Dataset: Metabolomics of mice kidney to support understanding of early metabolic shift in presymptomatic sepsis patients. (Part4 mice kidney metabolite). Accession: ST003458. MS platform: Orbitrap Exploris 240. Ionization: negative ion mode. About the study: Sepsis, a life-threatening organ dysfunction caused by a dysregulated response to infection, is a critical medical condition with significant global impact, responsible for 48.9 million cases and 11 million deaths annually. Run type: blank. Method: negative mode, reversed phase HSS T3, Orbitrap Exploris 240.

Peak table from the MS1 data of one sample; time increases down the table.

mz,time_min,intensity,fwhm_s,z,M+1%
265.890,0.96,9.7e4,23,-,-
352.853,0.96,8.9e4,51,-,-
165.844,0.96,7.1e4,32,-,-
210.879,0.96,6.7e4,28,-,-
283.856,0.96,6.4e4,19,-,-
199.805,0.96,4.4e4,20,-,-
218.868,0.96,3.2e4,20,-,-
255.861,0.96,2.6e4,20,-,-
195.811,0.97,6.8e4,29,-,-
246.965,0.98,6.4e4,7,-,-
203.844,0.98,4.0e4,28,-,-
274.960,0.98,3.1e4,5,-,-
220.909,1.00,8.9e4,38,-,-
150.983,1.00,6.5e4,7,-,-
210.950,1.00,6.0e4,4,-,-
228.960,1.00,5.1e4,6,-,-
208.977,1.00,3.3e4,4,-,-
178.949,1.01,1.2e5,4,-,-
102.934,1.01,1.0e5,30,-,-
580.802,1.01,7.6e4,3,-,-
98.907,1.01,7.6e4,4,-,-
288.936,1.01,7.6e4,3,1,26
365.884,1.01,7.5e4,4,-,-
205.936,1.01,6.3e4,54,-,-
149.937,1.01,4.5e4,3,-,-
161.926,1.01,4.5e4,58,-,-
437.814,1.01,4.0e4,7,-,-
324.881,1.01,3.7e4,3,-,-
697.730,1.01,3.7e4,3,-,-
180.982,1.01,3.5e4,5,-,-
332.796,1.01,3.4e4,5,-,-
147.921,1.01,3.1e4,4,-,-
130.984,1.01,3.0e4,4,-,-
118.966,1.01,2.8e4,3,-,-
92.920,1.01,2.8e4,7,-,-
551.799,1.01,2.8e4,3,-,-
482.811,1.01,2.7e4,4,-,-
502.859,1.01,2.6e4,4,-,-
291.883,1.01,2.6e4,4,-,-
136.872,1.02,8.6e4,4,-,-
158.978,1.02,8.0e4,4,-,-
158.908,1.02,5.9e4,38,-,-
310.857,1.02,5.5e4,4,-,-
134.875,1.02,5.4e4,6,-,-
180.862,1.02,3.8e4,4,-,-
328.894,1.02,3.6e4,4,-,-
440.815,1.02,2.9e4,4,-,-
178.865,1.02,2.8e4,4,-,-
582.803,1.02,2.8e4,3,-,-
246.886,1.02,2.5e4,4,-,-
170.833,1.03,1.2e5,7,-,-
172.830,1.03,9.8e4,5,-,-
168.836,1.03,9.4e4,5,-,-
466.817,1.03,7.3e4,5,-,-
152.979,1.03,5.4e4,6,-,-
465.787,1.06,5.5e4,4,-,-
656.714,1.06,4.4e4,4,-,-
85.947,1.07,8.2e4,18,-,-
145.881,1.10,1.2e5,10,-,-
314.736,1.10,9.8e4,5,-,-
312.738,1.10,6.9e4,4,-,-
128.871,1.10,5.3e4,8,-,-
206.840,1.11,1.2e5,4,-,-
166.833,1.11,8.8e4,3,-,-
201.071,1.11,6.4e4,4,-,-
184.856,1.11,4.9e4,7,-,-
163.897,1.11,4.8e4,6,-,-
200.851,1.11,3.7e4,7,-,-
210.834,1.11,3.4e4,3,-,-
186.853,1.11,2.4e4,6,-,-
181.839,1.12,1.2e5,4,-,-
158.847,1.12,1.1e5,4,-,-
74.025,1.12,9.5e4,3,-,-
167.841,1.12,9.2e4,5,-,-
203.087,1.12,5.2e4,5,-,-
96.960,1.12,4.5e4,17,-,-
277.821,1.12,4.3e4,4,-,-
217.902,1.12,3.5e4,4,-,-
157.863,1.13,1.2e5,6,-,-
230.843,1.13,1.1e5,7,-,-
208.837,1.13,9.3e4,4,-,-
249.789,1.13,8.0e4,3,-,-
267.848,1.13,7.4e4,4,-,-
159.860,1.13,5.6e4,10,-,-
223.840,1.13,5.3e4,6,-,-
256.822,1.13,4.9e4,3,-,-
258.819,1.13,4.8e4,4,-,-
253.827,1.13,4.5e4,2,-,-
269.846,1.13,2.5e4,7,-,-
172.868,1.14,1.1e5,6,-,-
178.815,1.14,9.7e4,3,-,-
128.878,1.14,9.5e4,6,-,-
265.851,1.14,8.3e4,6,-,-
171.879,1.14,7.7e4,9,-,-
248.958,1.14,7.1e4,5,-,-
183.848,1.14,6.6e4,5,-,-
173.876,1.14,6.0e4,9,-,-
285.853,1.14,5.8e4,8,-,-
185.845,1.14,5.3e4,7,-,-
261.815,1.14,4.9e4,4,-,-
